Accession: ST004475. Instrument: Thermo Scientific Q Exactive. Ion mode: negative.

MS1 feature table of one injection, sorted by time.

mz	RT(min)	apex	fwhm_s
150.067	17.42	3.1e4	4
98.974	17.43	4.4e4	30
107.036	17.43	3.5e4	5
348.912	17.46	4.2e4	76
262.953	17.46	3.4e4	69
142.996	17.47	3.4e4	105
312.891	17.48	5.3e4	77
130.061	17.50	1.9e5	5
116.035	17.50	1.1e5	2
92.034	17.50	1.1e5	2
105.017	17.50	7.7e4	2
77.015	17.50	6.7e4	3
130.051	17.50	6.7e4	5
151.061	17.50	6.5e4	38
144.067	17.50	6.0e4	6
76.012	17.50	3.8e4	6
123.035	17.50	3.7e4	7
94.972	17.50	3.1e4	40
141.067	17.50	3.0e4	37
124.052	17.53	2.4e5	5
135.045	17.53	1.5e5	12
271.228	17.53	7.8e4	3
99.047	17.53	7.1e4	5
137.072	17.53	6.4e4	3
391.021	17.53	6.4e4	5
137.061	17.53	6.2e4	4
155.083	17.53	3.1e4	8
92.034	17.55	8.2e4	2
90.028	17.55	6.8e4	5
197.012	17.55	3.0e4	10
135.045	17.56	9.3e4	7
94.951	17.56	7.4e4	4
253.924	17.56	3.3e4	98
252.924	17.57	3.2e5	135
234.914	17.57	2.2e5	135
237.950	17.57	1.5e5	78
330.902	17.57	6.3e4	75
315.927	17.57	3.6e4	65
141.071	17.59	9.8e4	13
97.000	17.59	6.4e4	19
140.963	17.61	1.0e5	15
154.940	17.61	9.9e4	13
96.939	17.61	6.2e4	15
194.819	17.61	4.5e4	20
188.905	17.61	3.1e4	138
196.903	17.62	1.1e5	118
192.911	17.63	2.4e5	121
313.931	17.64	3.4e5	66
76.970	17.64	3.0e5	25
278.000	17.64	1.4e5	83
300.870	17.64	3.1e4	90
236.953	17.68	3.1e5	101
194.994	17.70	3.4e4	12
208.935	17.71	2.8e5	68
210.932	17.71	1.1e5	68
232.925	17.71	9.9e4	78
209.934	17.71	3.1e4	20
94.951	17.72	7.6e4	7
240.871	17.72	3.1e4	60
140.964	17.73	8.4e4	10
96.939	17.73	3.8e4	10
120.035	17.75	2.9e5	3
92.034	17.75	5.9e4	4
77.015	17.75	4.5e4	5
194.820	17.75	3.1e4	4
166.984	17.83	1.6e5	163
92.034	17.85	6.1e4	2
130.957	17.85	4.7e4	31
136.991	17.86	2.3e5	197
121.073	17.86	3.2e4	4
459.327	17.87	2.0e5	9
95.010	17.87	1.0e5	2
519.348	17.88	7.2e4	9
165.041	17.88	3.0e4	24
522.322	17.90	5.9e4	9
96.977	17.92	2.7e5	44
174.955	17.92	1.7e5	93
95.010	17.92	1.1e5	5
173.957	17.93	2.5e5	61
155.947	17.93	1.0e5	54
200.023	17.93	3.8e4	67
336.898	17.94	2.2e5	28
96.985	17.94	6.8e4	33
379.909	17.94	4.0e4	81
233.979	17.94	3.7e4	71
196.994	17.97	1.9e5	42
154.941	17.97	8.7e4	6
335.902	17.97	5.8e4	28
140.964	17.97	5.5e4	5
300.968	17.97	4.8e4	36
157.976	17.97	4.4e4	153
357.938	17.97	3.5e4	25
155.064	17.99	1.1e5	6
165.040	18.00	3.1e4	3
174.962	18.01	3.6e4	57
380.905	18.02	7.6e4	81
156.944	18.02	6.5e4	64
94.951	18.05	1.1e5	8
155.064	18.06	9.1e4	11
95.011	18.06	8.2e4	9
165.040	18.08	3.3e4	6
430.390	18.09	2.2e5	14
402.359	18.09	9.9e4	11
141.071	18.14	6.6e4	14
140.964	18.16	6.2e4	9
114.936	18.19	7.0e4	5
76.970	18.25	2.9e5	4
96.977	18.25	1.8e5	4
275.935	18.26	3.9e4	87
94.951	18.28	7.0e4	23
114.936	18.28	5.7e4	14
155.064	18.31	7.9e4	7
155.063	18.52	7.6e4	12
96.977	18.53	1.8e5	77
302.928	18.54	9.3e4	98
154.941	18.55	6.3e4	3
118.918	18.56	3.3e4	47
141.071	18.58	5.4e4	25
258.921	18.59	1.3e5	115
154.940	18.62	7.6e4	15
165.041	18.63	4.2e4	36
248.973	18.63	3.5e4	65
95.010	18.64	7.3e4	10
301.932	18.64	4.8e4	98
95.011	18.67	6.3e4	13
155.064	18.67	6.2e4	13
154.940	18.69	6.9e4	17
140.963	18.74	5.0e4	6
83.001	18.74	3.9e4	20
94.951	18.80	7.0e4	10
165.041	18.80	4.3e4	18
83.001	18.88	4.5e4	39
141.070	18.99	6.0e4	9
83.049	18.99	4.5e4	23
140.963	19.02	5.5e4	4
95.011	19.05	5.5e4	5
155.064	19.07	5.3e4	6
140.964	19.09	6.4e4	6
154.940	19.09	5.8e4	12
94.951	19.09	5.7e4	12
83.001	19.09	4.6e4	12
141.071	19.14	6.4e4	14
154.940	19.17	5.5e4	4
94.951	19.18	5.7e4	4
140.963	19.26	7.1e4	32
94.951	19.26	5.3e4	23
95.010	19.49	5.1e4	20
83.049	19.50	4.2e4	25
83.001	19.54	4.0e4	27
140.964	19.67	8.0e4	16
141.071	19.68	8.1e4	23
154.941	19.68	3.4e4	12
94.951	19.69	3.3e4	12
173.957	19.72	6.0e4	3
173.957	19.75	5.5e4	8
141.070	19.80	6.8e4	12
